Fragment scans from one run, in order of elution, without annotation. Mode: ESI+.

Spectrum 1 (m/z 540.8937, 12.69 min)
538.5888,43|296.3279,18|270.9790,13|265.9653,16|254.2861,15|243.9558,16|226.9534,26|200.9519,100|197.9726,14|180.0959,16|158.9665,23|149.1289,16|135.0055,32|129.9867,13

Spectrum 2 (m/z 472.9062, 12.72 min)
362.8693,32|336.1887,31|261.1255,25|226.9582,32|200.9538,76|198.9567,32|197.9782,25|174.9570,28|158.9689,29|151.1284,27|135.0049,100|132.9637,26|129.9870,27|123.0358,25

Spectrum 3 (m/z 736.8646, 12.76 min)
658.0538,25|634.8741,33|532.1514,27|457.3740,35|430.9218,54|381.3260,24|381.2950,47|362.9278,64|361.2788,28|336.9262,24|226.9516,100|200.9530,38|158.9662,44|135.0070,32

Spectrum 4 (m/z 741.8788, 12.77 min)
738.8187,27|720.5620,25|573.8865,22|537.9796,22|511.9084,26|472.9075,40|430.9215,23|404.9218,45|401.0093,22|381.2985,51|336.9294,100|226.9523,81|200.9509,62|135.0001,24

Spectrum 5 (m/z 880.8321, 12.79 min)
793.3101,28|498.9138,34|474.9449,48|469.9284,44|430.9087,39|427.2463,33|404.9159,65|402.9469,35|352.9164,33|336.9229,59|265.9636,51|242.9220,41|226.9539,100|158.9657,45

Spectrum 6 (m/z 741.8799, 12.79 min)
739.6120,29|652.8974,23|472.9056,24|404.9350,39|401.9425,44|381.3143,25|363.9240,29|362.9319,26|352.8998,39|336.9282,81|266.9678,30|265.9666,83|226.9502,61|200.9537,100

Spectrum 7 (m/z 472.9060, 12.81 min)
471.3366,29|471.2519,22|470.5643,27|319.0647,35|268.0662,23|265.9556,23|237.0840,25|226.9594,24|202.9970,23|200.9557,100|158.9618,26|135.0050,71|130.9837,21|129.9881,26

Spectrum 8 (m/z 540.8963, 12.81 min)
538.5995,44|466.2527,19|413.2852,19|333.2031,25|282.3324,26|270.9833,21|230.9253,20|227.9559,18|226.9511,23|200.9526,100|192.0310,21|158.9656,57|135.0054,39|129.9930,23

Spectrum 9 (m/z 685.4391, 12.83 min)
685.4424,100|683.4246,67|682.4187,42|619.5429,30|474.9001,25|404.9192,30|401.9456,26|382.1440,24|299.9016,24|298.9178,58|265.9671,35|226.9506,46|174.9412,24|158.9637,37

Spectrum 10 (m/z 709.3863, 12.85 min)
709.3773,73|643.5437,35|636.8263,25|635.1550,26|507.1554,26|367.0287,27|362.9300,48|321.2083,31|310.9372,26|252.9700,24|226.9536,89|217.1055,24|216.9219,29|158.9637,100

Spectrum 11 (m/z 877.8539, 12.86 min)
808.6114,28|605.9070,29|564.3813,25|540.8910,48|481.2751,26|469.9290,55|430.9178,40|401.9436,34|362.9352,33|336.9359,38|226.9548,100|197.9810,28|158.9631,33|136.1123,25

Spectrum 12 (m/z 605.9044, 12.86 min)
539.4531,14|428.9552,14|392.1277,19|336.9247,23|298.9128,14|265.9629,25|226.9579,34|209.1133,14|200.9530,100|197.9716,12|175.0359,15|158.9661,45|136.0102,13|129.9891,12

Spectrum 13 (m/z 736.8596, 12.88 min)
696.8955,53|673.8928,39|626.7914,32|530.8586,36|498.9146,55|401.9424,40|381.3034,34|362.9329,54|294.9474,49|290.0950,32|244.9626,32|232.2094,34|226.9540,100|158.9655,66

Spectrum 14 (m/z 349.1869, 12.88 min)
349.1821,100|347.2399,41|336.1704,35|235.1269,42|219.0394,41|126.8979,33

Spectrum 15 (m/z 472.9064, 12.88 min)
471.3451,18|423.1261,15|371.8716,16|309.9062,16|298.9201,23|240.9300,19|209.0759,19|200.9570,100|181.0479,21|158.9650,22|136.0047,22|135.0009,45|134.0191,25|129.9870,54

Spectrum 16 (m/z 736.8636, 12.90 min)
702.8488,27|635.8875,31|566.8937,38|543.0136,35|464.9300,36|430.9170,73|413.2771,27|404.9445,30|362.9233,65|328.8976,25|294.9318,27|226.9533,100|158.9619,49|136.1146,28

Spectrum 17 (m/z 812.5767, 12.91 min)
810.5948,25|757.7967,22|474.9412,39|430.9128,23|404.9187,44|401.9413,23|336.9310,49|333.9532,27|265.9634,30|226.9525,26|200.9516,23|184.0710,26|151.1314,29|150.1294,100

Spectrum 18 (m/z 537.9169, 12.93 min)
468.8131,20|286.0348,19|283.3350,19|282.3242,22|269.3016,19|265.9622,39|240.2715,19|227.9529,22|226.9522,30|200.9536,100|200.8646,19|197.9772,20|195.1072,19|129.9918,34

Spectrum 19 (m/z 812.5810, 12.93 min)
540.8855,20|472.9037,34|430.9116,19|404.9178,30|401.9402,18|362.9281,18|336.9279,27|294.9397,18|270.9790,21|226.9516,59|200.9475,17|151.1316,21|150.1292,100|135.1011,18

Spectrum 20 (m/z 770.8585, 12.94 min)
498.9128,9|431.9243,6|430.9170,41|385.1559,5|365.9314,7|363.1803,5|362.9299,56|326.8939,5|294.9420,18|227.9605,15|226.9533,100|184.0791,8|158.9653,9|149.8686,5

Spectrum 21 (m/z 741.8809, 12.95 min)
498.9083,20|404.9181,47|402.9432,22|381.3027,41|362.9316,19|336.9300,79|291.1603,20|266.9692,20|265.9627,78|226.9549,100|199.0999,21|197.9782,20|158.9888,21|158.9688,26

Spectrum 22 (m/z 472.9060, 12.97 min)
471.3115,24|471.2812,32|359.0994,32|335.0366,26|226.9564,37|200.9527,100|198.9595,33|179.0664,23|172.1203,29|166.9275,27|158.9687,61|150.0612,25|135.0034,44|129.9900,25

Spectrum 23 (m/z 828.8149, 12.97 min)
826.6700,31|826.5867,28|825.4631,31|430.9186,35|420.8854,67|362.9292,49|353.8913,29|352.9057,68|294.9454,42|265.9607,42|230.9313,27|226.9548,100|184.0710,75|166.0134,33

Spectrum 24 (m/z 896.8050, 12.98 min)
893.3082,36|698.3095,38|556.8547,45|498.9067,33|488.8780,39|430.9193,55|420.8880,76|310.2216,40|295.9424,33|294.9384,56|243.0011,34|228.9576,35|226.9516,100|150.1284,39

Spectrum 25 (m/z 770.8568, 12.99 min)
566.8907,9|498.9527,7|498.9019,9|430.9163,41|413.2730,7|363.9324,13|362.9304,53|294.9413,20|284.9016,6|228.9576,6|226.9537,100|184.0694,9|158.9651,25|129.9879,8

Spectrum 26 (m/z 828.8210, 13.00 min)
826.5670,43|692.8486,38|634.8691,43|624.8504,44|559.5079,32|558.8660,33|556.8658,43|498.9111,46|488.8862,33|430.9168,43|420.8874,81|410.8625,37|265.9687,43|226.9549,100

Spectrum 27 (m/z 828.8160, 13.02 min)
498.8958,34|488.8889,40|430.9061,78|422.8851,62|420.8887,77|362.9258,50|352.8962,66|304.9825,33|226.9531,100|218.9323,43|216.9228,57|184.0724,86|164.1416,53|158.9628,71

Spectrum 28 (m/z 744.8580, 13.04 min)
742.5776,23|598.8439,23|540.8918,41|472.9072,87|470.9832,21|430.9156,26|406.9471,27|404.9183,100|340.9860,21|339.9578,25|336.9273,37|333.9482,27|271.9807,20|226.9561,39

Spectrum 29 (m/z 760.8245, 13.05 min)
570.8762,27|542.8698,18|430.9108,20|421.9093,20|418.9404,19|362.9328,49|354.8916,20|352.9035,39|336.9342,48|294.9478,29|226.9538,100|218.9209,18|184.0741,19|158.9622,41

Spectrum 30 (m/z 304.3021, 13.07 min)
304.2997,100|302.1806,38|290.1831,49|273.1340,53|272.1252,52|261.1801,43|212.2389,40|92.0587,69|91.0502,52

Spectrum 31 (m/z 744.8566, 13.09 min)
660.8443,16|472.9262,17|407.8935,15|406.9294,16|404.9182,48|337.9432,21|336.9308,85|270.9782,33|268.9465,23|226.9531,100|208.1474,15|200.9549,41|184.0804,29|158.9632,23

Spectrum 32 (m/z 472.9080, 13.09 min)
471.3262,17|471.2769,21|314.8794,18|298.9373,15|267.0830,14|248.0780,24|222.8941,21|202.9970,17|200.9519,100|191.0641,18|174.9385,19|158.9612,17|140.9611,29|135.0062,22

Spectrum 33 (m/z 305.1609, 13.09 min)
305.1583,100|302.9838,12|277.1648,38|262.1524,34|261.1383,38|212.2401,58|212.1113,21|91.0532,33

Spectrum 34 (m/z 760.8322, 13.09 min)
570.8602,23|472.9015,22|422.8768,26|420.8890,32|404.9100,25|362.9327,22|352.9032,30|294.9430,28|227.9559,35|226.9534,100|216.9222,50|200.9520,33|184.0733,56|158.9660,83

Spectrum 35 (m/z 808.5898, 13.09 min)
808.5923,28|749.5484,28|749.5010,25|625.5249,26|430.9173,36|362.9280,17|337.2624,21|336.9297,35|226.9524,100|208.0004,54|200.9542,20|184.0717,25|158.9633,32|150.1272,20

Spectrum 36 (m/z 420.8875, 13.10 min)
419.2785,42|403.1843,39|357.1523,39|339.3672,54|240.0535,43|230.0581,45|207.1322,35|162.9429,15|158.9635,100|150.0173,36|90.9811,60

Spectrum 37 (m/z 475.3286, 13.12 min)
475.3309,100|473.3471,7|473.2404,4|318.1837,5|270.9806,5|227.0463,5|226.9464,5|208.1072,4|201.9520,5|200.9533,16|174.0237,5|158.9688,6|144.9515,5|135.0030,6

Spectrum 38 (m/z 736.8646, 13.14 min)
703.8535,11|702.8702,7|634.8843,35|598.8572,7|566.8912,24|498.9031,20|432.9237,9|430.9165,72|381.3027,10|364.9305,9|362.9296,46|294.9381,17|226.9531,100|158.9654,13

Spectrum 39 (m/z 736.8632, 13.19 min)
706.8643,15|688.7863,13|680.5117,13|566.9018,18|499.9029,14|498.9012,22|430.9162,31|394.8696,13|362.9292,55|242.9232,18|228.9516,13|226.9538,100|200.9585,20|140.0717,13

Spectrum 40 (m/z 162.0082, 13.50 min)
156.9726,78|148.1161,43|147.0871,45|146.1015,45|145.0785,50|135.1051,88|133.9811,46|122.0158,43|120.9388,45|120.0762,50|116.9387,57|115.9701,100|104.0076,46|97.9592,48

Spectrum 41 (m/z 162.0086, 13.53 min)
149.1167,31|148.1098,31|146.0914,43|145.0809,31|140.9573,70|135.1047,100|134.9446,57|134.0992,44|124.9710,45|122.0224,37|113.9642,44|107.0752,32|106.0644,44|104.0490,29

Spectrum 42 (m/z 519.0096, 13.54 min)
507.4827,100|507.4020,44|498.9980,52|498.5289,46|483.7976,47|467.1427,44|456.8341,45|451.4938,61|438.4672,43|435.8166,49|433.9904,41|421.8212,51|411.3495,43|338.9531,49

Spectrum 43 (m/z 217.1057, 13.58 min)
201.9423,56|200.9464,59|194.9488,63|194.0024,59|192.9329,59|191.9425,81|187.1288,63|185.9653,56|172.9411,70|164.9254,100|158.9712,58|155.9196,72|141.9339,60|134.9433,63

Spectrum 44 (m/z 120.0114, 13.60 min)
106.0696,100|103.0566,42|100.9561,34

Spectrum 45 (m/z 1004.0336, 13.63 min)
958.2675,20|945.9913,28|945.0050,55|944.0047,100|904.6458,26|893.1655,42|874.9343,41|868.6115,40|805.7015,33|799.2125,33|788.1168,40|747.8476,19|719.8410,26|135.0510,36

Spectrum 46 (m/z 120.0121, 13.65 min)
107.0731,50|106.0655,100|101.9504,34

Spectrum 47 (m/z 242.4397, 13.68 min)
222.9298,44|212.9215,46|210.9361,53|199.9960,100|184.0272,51|182.9838,43|182.9381,46|180.9489,51|177.9885,43|159.9700,51|154.9049,46|153.9502,58|138.9434,46|116.0065,46

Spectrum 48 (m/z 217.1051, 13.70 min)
204.9411,100|197.9978,65|196.9547,55|191.9400,60|184.9679,54|182.9381,56|176.9792,54|173.1165,67|173.0982,57|154.9321,63|151.0404,53|135.9290,63|128.9866,54|117.9373,55

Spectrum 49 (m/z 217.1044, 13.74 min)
210.9535,57|200.9490,51|199.9969,87|198.0043,60|194.9500,71|182.9370,56|181.9853,89|178.9519,54|170.9629,100|170.9395,52|151.9247,55|148.9102,52|143.9493,61|134.9433,65

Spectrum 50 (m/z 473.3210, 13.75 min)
473.3217,100|434.8271,30|419.3112,27|413.8802,26|403.8719,27|399.3133,27|390.8362,30|380.8468,32|348.8662,35|338.7882,30|334.8945,27|334.3484,29|333.4066,26|282.3543,30

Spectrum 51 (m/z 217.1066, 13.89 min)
200.9859,42|200.9458,91|199.9959,46|198.2472,40|191.9401,41|174.9747,100|165.0065,62|160.9396,39|158.9737,40|156.9402,40|146.9161,41|144.9108,42|135.9336,39|110.9777,38

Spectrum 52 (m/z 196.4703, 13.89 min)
192.9834,14|179.9757,16|177.9469,14|174.9739,90|156.9620,100|144.9515,15|140.9511,13|138.9525,50|135.0116,14|134.9446,28|120.9505,18|116.9731,14|113.9438,15|104.9564,16

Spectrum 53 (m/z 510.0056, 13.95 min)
487.1830,56|482.0220,52|474.2888,56|459.3169,49|458.8180,54|441.3181,65|420.4449,60|409.8614,52|397.1687,48|394.2865,48|389.9279,47|388.9028,100|361.3318,48|351.3687,47

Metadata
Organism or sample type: Homo sapiens
MS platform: maXis
Preparation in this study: Sputum extracted sequentially with ethyl acetate then methanol, dried, redissolved in methanol. Bruker maXis qTOF, water/acetonitrile gradient with 0.1% formic acid, positive mode data-dependent MS/MS.
Clinical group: cystic fibrosis
Extract: ethyl acetate then methanol
Material: sputum
Method: maXis qTOF, positive mode
Project: 4y longitudinal
Keywords: cystic fibrosis, sputum
Repository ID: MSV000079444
